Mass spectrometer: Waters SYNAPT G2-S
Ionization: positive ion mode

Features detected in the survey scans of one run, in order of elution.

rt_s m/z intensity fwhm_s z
314 110.009 4.2e2 64 -
314 149.023 3.7e2 36 -
314 177.091 3.2e2 15 -
314 193.931 2.9e2 24 -
314 150.915 2.6e2 40 -
317 195.912 2.6e3 93 -
317 208.944 6.3e2 116 -
317 184.885 3.1e2 35 -
317 196.912 2.9e2 52 -
320 331.209 1.4e3 20 -
320 117.935 8.7e2 161 -
320 214.917 5.3e2 59 -
320 131.951 4.8e2 112 -
320 181.934 4.3e2 40 -
325 281.139 2.4e3 28 -
325 180.103 1.0e3 16 -
325 316.212 6.7e2 33 -
325 153.022 5.5e2 56 -
325 129.070 3.8e2 23 -
329 137.097 2.7e3 25 -
329 223.095 2.6e3 23 -
329 245.078 7.8e2 44 -
329 191.940 7.3e2 154 -
329 253.107 6.1e2 25 -
329 195.069 4.1e2 20 -
329 307.153 3.5e2 28 -
329 239.164 3.5e2 36 -
329 179.063 3.2e2 68 -
333 239.059 1.2e3 44 -
333 141.071 4.1e2 51 -
337 259.132 2.2e3 33 -
337 125.986 1.0e3 248 -
337 141.959 9.1e2 109 -
342 147.077 1.8e3 23 -
342 373.146 1.2e3 20 -
342 343.173 1.0e3 24 -
342 579.261 1.0e3 15 -
342 167.071 5.5e2 28 -
345 273.167 2.0e3 33 -
345 309.131 1.6e3 49 -
345 361.149 1.4e3 20 -
349 274.143 2.3e3 20 -
349 211.133 1.8e3 24 -
349 149.060 1.7e3 37 -
349 239.091 1.6e3 28 -
349 415.157 8.9e2 37 -
349 301.075 8.3e2 94 -
349 193.086 7.9e2 33 -
353 305.100 2.6e3 17 -
353 239.128 2.3e3 17 -
353 183.117 1.6e3 91 -
353 423.163 9.4e2 29 -
353 261.073 7.4e2 24 -
353 165.128 7.1e2 40 -
357 463.157 2.6e3 17 -
357 342.135 2.6e3 25 -
357 217.123 2.3e3 42 -
357 201.128 2.0e3 45 -
357 187.112 1.8e3 42 -
357 225.110 1.3e3 20 -
357 180.102 1.3e3 41 -
357 449.142 8.0e2 20 -
357 290.142 5.7e2 20 -
357 441.175 4.7e2 17 -
362 401.177 2.7e3 12 -
362 491.262 2.6e3 61 -
362 411.199 2.4e3 17 -
362 279.210 2.2e3 34 -
362 274.114 2.2e3 29 -
362 488.249 1.2e3 24 -
362 477.172 1.1e3 25 -
362 497.198 7.9e2 20 -
365 377.195 2.5e3 17 -
365 239.164 2.3e3 46 -
365 413.214 2.2e3 25 -
365 143.086 2.1e3 78 -
365 117.070 1.8e3 70 -
365 397.186 1.3e3 42 -
365 379.173 1.0e3 29 -
365 205.086 1.0e3 44 -
370 334.200 2.5e3 24 -
370 279.157 2.2e3 66 -
370 499.214 1.8e3 45 -
370 223.097 1.3e3 32 -
370 360.184 1.2e3 46 -
370 173.096 1.1e3 54 -
370 236.169 1.1e3 44 -
370 205.122 1.1e3 83 -
374 285.220 2.8e3 20 -
374 128.062 2.4e3 75 -
374 205.159 2.3e3 54 -
374 227.179 2.3e3 34 -
374 233.116 2.3e3 58 -
374 141.070 2.2e3 54 -
374 251.180 2.1e3 20 -
374 157.101 2.0e3 46 -
374 171.117 1.8e3 83 -
374 219.138 1.6e3 75 -
374 211.148 1.6e3 61 -
374 155.086 1.3e3 33 -
